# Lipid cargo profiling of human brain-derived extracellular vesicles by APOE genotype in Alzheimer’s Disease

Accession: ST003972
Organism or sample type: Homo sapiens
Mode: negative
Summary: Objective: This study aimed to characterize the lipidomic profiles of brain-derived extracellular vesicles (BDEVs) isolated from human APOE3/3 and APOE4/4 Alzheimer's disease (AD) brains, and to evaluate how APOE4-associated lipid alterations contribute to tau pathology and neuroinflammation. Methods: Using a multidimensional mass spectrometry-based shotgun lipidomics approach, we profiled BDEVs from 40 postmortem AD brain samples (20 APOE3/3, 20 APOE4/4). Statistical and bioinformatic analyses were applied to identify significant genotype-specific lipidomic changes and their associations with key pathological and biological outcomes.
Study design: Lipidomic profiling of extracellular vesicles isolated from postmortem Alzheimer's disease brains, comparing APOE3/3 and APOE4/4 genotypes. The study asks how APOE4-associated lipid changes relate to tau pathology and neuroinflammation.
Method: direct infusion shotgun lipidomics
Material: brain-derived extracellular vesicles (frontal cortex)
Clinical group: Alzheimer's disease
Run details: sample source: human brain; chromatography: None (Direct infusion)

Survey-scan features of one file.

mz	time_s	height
858.524	153	1.1e5
932.653	153	1.0e5
747.501	153	9.6e4
663.390	153	8.7e4
742.542	153	8.6e4
878.607	153	8.4e4
861.552	153	8.4e4
813.551	153	8.3e4
770.939	153	8.0e4
888.564	153	8.0e4
786.887	153	7.9e4
732.529	153	7.8e4
591.420	153	7.7e4
725.496	153	7.6e4
646.959	153	7.5e4
653.287	153	7.1e4
846.552	153	7.0e4
755.947	153	6.9e4
691.950	153	6.3e4
918.951	153	6.2e4
564.377	153	6.1e4
556.970	153	6.0e4
780.954	153	5.7e4
793.943	153	5.5e4
829.636	153	5.3e4
660.451	153	5.2e4
921.656	153	4.6e4
804.520	153	4.6e4
577.389	153	4.5e4
762.509	154	7.4e4
601.499	154	5.9e4
774.531	154	5.8e4
844.566	155	1.1e5
737.540	155	1.0e5
925.929	155	6.8e4
581.295	155	4.7e4
724.990	155	6.4e4
656.965	155	5.1e4
645.390	156	1.2e5
837.950	156	1.2e5
738.963	156	1.1e5
607.327	156	1.1e5
581.426	156	1.0e5
852.578	156	1.0e5
577.353	156	9.9e4
954.931	156	9.5e4
927.940	156	8.3e4
563.337	156	8.1e4
638.954	156	8.1e4
786.816	156	7.8e4
739.006	156	7.8e4
712.488	156	7.6e4
858.662	156	7.5e4
695.962	156	7.4e4
824.946	156	6.9e4
631.509	156	6.8e4
608.980	156	6.5e4
794.605	156	6.3e4
567.437	156	6.3e4
578.276	156	6.3e4
567.410	156	6.2e4
631.374	156	5.9e4
625.958	156	5.7e4
804.940	156	5.5e4
882.516	156	5.5e4
818.535	156	5.3e4
768.571	156	5.2e4
705.490	156	5.2e4
822.933	156	5.1e4
610.452	156	5.1e4
919.946	156	4.7e4
822.531	156	4.7e4
627.958	156	6.6e4
591.956	156	6.3e4
734.473	157	5.5e4
572.963	158	3.1e4
643.450	158	4.2e4
606.984	159	4.5e4
951.982	160	1.0e5
576.878	160	9.3e4
613.397	160	9.1e4
864.576	160	7.4e4
787.588	160	7.3e4
891.646	160	6.8e4
886.610	160	6.1e4
653.303	160	5.9e4
888.672	160	5.7e4
683.475	160	5.4e4
874.657	160	4.4e4
847.648	160	1.2e5
713.476	160	9.2e4
842.858	160	6.7e4
786.891	160	6.4e4
777.949	160	6.2e4
629.356	160	6.0e4
985.832	160	5.8e4
833.521	160	5.4e4
647.432	160	5.3e4
618.362	160	5.1e4
602.367	160	4.6e4
689.417	160	4.5e4
971.945	160	4.2e4
844.932	160	4.0e4
575.337	160	3.8e4
826.518	161	9.4e4
817.538	161	6.5e4
762.509	161	6.2e4
910.943	161	6.1e4
619.385	161	5.6e4
630.562	161	4.9e4
572.983	161	4.7e4
761.554	161	3.8e4
719.453	161	6.9e4
820.516	161	5.7e4
586.440	162	6.5e4
747.500	162	5.6e4
793.943	162	4.9e4
793.538	162	4.7e4
866.861	162	4.5e4
892.536	162	4.3e4
904.656	162	4.1e4
767.522	162	7.4e4
601.537	162	5.9e4
834.625	162	5.9e4
763.555	162	5.5e4
973.841	162	4.9e4
941.808	162	4.5e4
834.566	162	4.3e4
864.653	162	4.3e4
760.561	162	4.2e4
575.446	163	6.9e4
740.502	163	6.8e4
809.940	163	6.2e4
573.506	163	6.1e4
591.369	163	6.0e4
690.482	163	5.6e4
622.979	163	4.8e4
794.936	163	4.4e4
893.938	163	4.2e4
822.933	163	3.9e4
712.488	164	4.7e4
985.832	164	3.8e4
643.450	164	3.6e4
705.966	164	4.6e4
712.990	165	8.1e4
646.958	165	5.0e4
692.426	165	4.2e4
736.488	165	4.2e4
933.537	165	3.8e4
975.925	165	4.6e4
606.985	165	4.3e4
862.638	166	4.4e4
591.420	166	4.3e4
793.440	166	3.9e4
586.370	166	3.9e4
933.657	166	3.7e4
588.496	166	3.4e4
776.866	166	1.2e5
849.550	166	1.2e5
733.469	166	1.1e5
744.557	166	8.7e4
776.561	166	8.3e4
673.483	166	7.6e4
708.439	166	7.5e4
802.518	166	7.3e4
780.954	166	6.5e4
788.946	166	6.3e4
809.555	166	6.0e4
842.858	166	5.7e4
746.515	166	5.6e4
558.284	166	4.9e4
589.462	166	4.8e4
806.535	166	4.7e4
792.555	166	4.7e4
693.419	166	4.7e4
670.945	166	4.5e4
653.303	166	4.5e4
572.356	166	4.3e4
605.972	166	4.2e4
903.846	166	4.1e4
804.519	166	3.7e4
971.946	166	3.7e4
852.578	167	5.0e4
970.881	167	4.8e4
774.531	167	4.3e4
806.937	167	4.2e4
736.990	167	4.2e4
656.447	167	3.6e4
627.413	167	5.4e4
558.957	168	4.0e4
726.963	168	3.8e4
617.949	169	4.1e4
852.888	170	3.8e4
925.929	170	5.3e4
678.947	170	2.9e4
768.571	171	5.4e4
579.295	171	5.0e4
919.641	171	4.2e4
693.472	171	3.9e4
820.566	171	1.1e5
837.550	171	1.0e5
976.934	171	7.1e4
775.570	171	6.7e4
817.537	171	6.0e4
973.841	171	5.9e4
642.870	171	5.7e4
941.807	171	5.1e4
858.662	171	5.0e4
990.928	171	4.7e4
740.502	171	4.6e4
673.397	171	4.5e4
684.608	171	4.4e4
638.955	171	4.2e4
601.499	171	4.0e4
746.514	171	3.9e4
918.951	171	3.6e4
779.581	171	3.5e4
986.940	171	3.4e4
575.446	172	6.3e4
848.640	172	6.1e4
846.552	172	4.0e4
913.584	172	3.5e4
785.556	172	4.7e4
727.006	172	4.5e4
792.957	173	4.1e4
667.302	173	3.8e4
631.374	173	3.8e4
611.098	173	3.7e4
862.637	174	4.4e4
659.552	174	3.7e4
672.883	174	3.7e4
786.890	174	6.1e4
646.958	174	4.9e4
728.944	174	4.5e4
572.982	174	3.6e4
634.883	174	3.4e4
575.337	174	3.2e4
738.503	175	7.3e4
558.983	175	6.8e4
578.276	175	6.3e4
608.954	175	6.2e4
608.980	175	5.8e4
659.406	175	5.7e4
552.960	175	5.6e4
886.893	175	5.3e4
622.979	175	4.9e4
629.356	175	4.8e4
625.958	175	4.8e4
622.960	175	4.7e4
774.967	175	4.7e4
886.611	175	4.6e4
572.356	175	4.4e4
868.840	175	4.4e4
874.657	175	4.3e4
852.888	175	4.1e4
602.367	175	4.1e4
591.369	175	3.9e4
793.944	175	3.9e4
604.481	175	3.8e4
558.285	175	4.4e4
904.889	175	4.2e4
587.974	176	3.9e4
833.521	176	3.3e4
827.522	177	3.7e4
866.861	178	4.3e4
837.548	178	6.0e4
677.955	178	4.8e4
697.491	178	4.0e4
586.439	179	3.8e4
722.956	179	3.5e4
869.956	179	3.2e4
746.515	179	3.2e4
724.969	180	4.2e4
572.963	180	4.2e4
888.564	180	3.9e4
564.377	180	3.9e4
837.549	180	7.8e4
740.502	180	5.8e4
695.962	180	5.7e4
595.968	180	5.4e4
600.496	180	5.2e4
577.313	180	5.0e4
779.582	180	5.0e4
719.453	180	4.4e4
706.961	180	4.2e4
940.833	180	3.6e4
733.523	180	3.3e4
589.462	180	3.3e4
758.937	181	7.9e4
591.955	181	7.0e4
786.816	181	6.3e4
717.943	181	6.2e4
672.883	181	5.6e4
579.295	181	5.4e4
726.963	181	5.3e4
572.982	181	4.8e4
822.932	181	4.7e4
652.970	181	4.6e4
679.509	181	4.6e4
556.987	181	4.6e4
638.955	181	4.4e4
760.444	181	3.7e4
829.635	181	3.4e4
633.416	181	3.4e4
786.891	181	5.8e4
737.956	181	5.4e4
676.445	181	4.7e4
859.936	181	4.5e4
910.942	181	4.5e4
941.809	181	4.3e4
659.406	181	4.1e4
754.961	182	5.6e4
712.990	182	5.3e4
736.489	182	4.6e4
557.150	182	4.6e4
659.552	182	4.3e4
875.931	182	8.1e4
706.943	182	5.2e4
820.516	182	3.6e4
900.864	183	3.4e4
852.579	184	5.3e4
985.832	184	3.9e4
587.974	185	4.7e4
552.977	185	4.7e4
712.488	185	5.3e4
631.510	185	3.9e4
716.526	185	3.8e4
684.589	185	3.7e4
779.160	185	2.8e4
975.924	186	6.5e4
758.956	186	5.4e4
770.939	186	4.7e4
804.940	186	4.5e4
910.943	186	4.2e4
583.369	186	4.2e4
777.949	186	4.2e4
837.550	186	7.5e4
809.555	186	6.4e4
833.556	186	4.4e4
822.932	186	4.0e4
886.611	186	3.9e4
919.947	186	3.7e4
724.969	186	3.4e4
608.980	186	3.4e4
786.892	188	6.4e4
565.370	188	4.7e4
572.983	188	4.5e4
675.463	188	4.1e4
622.980	188	3.9e4
659.407	188	3.7e4
618.363	188	3.5e4
631.374	188	3.4e4
656.945	189	1.2e5
610.453	189	1.0e5
710.448	189	7.8e4
721.200	189	7.7e4
590.972	189	7.5e4
956.926	189	5.7e4
622.960	189	5.4e4
626.448	189	5.1e4
602.367	189	4.9e4
676.445	189	4.9e4
990.929	189	4.8e4
712.488	189	4.8e4
774.968	189	4.6e4
556.969	189	4.5e4
806.936	189	4.5e4
628.914	189	4.4e4
556.951	189	3.6e4
886.893	189	5.2e4
931.522	189	4.3e4
645.914	189	4.3e4
581.968	189	4.2e4
582.285	189	4.1e4
557.150	189	3.9e4
700.942	189	3.6e4
578.277	189	3.6e4
726.442	191	6.8e4
637.301	191	4.4e4
708.941	192	8.1e4
791.943	192	6.8e4
706.943	192	6.2e4
727.006	192	6.2e4
618.968	192	4.8e4
959.426	192	4.2e4
573.506	192	4.0e4
704.947	192	6.8e4
604.953	192	6.1e4
770.939	192	5.3e4
705.967	192	4.1e4
888.563	192	4.0e4
740.503	192	3.9e4
588.496	192	3.3e4
761.904	192	3.2e4
893.433	193	6.7e4
724.990	193	6.2e4
870.853	193	5.1e4
793.943	193	4.8e4
829.636	193	4.5e4
874.657	193	4.4e4
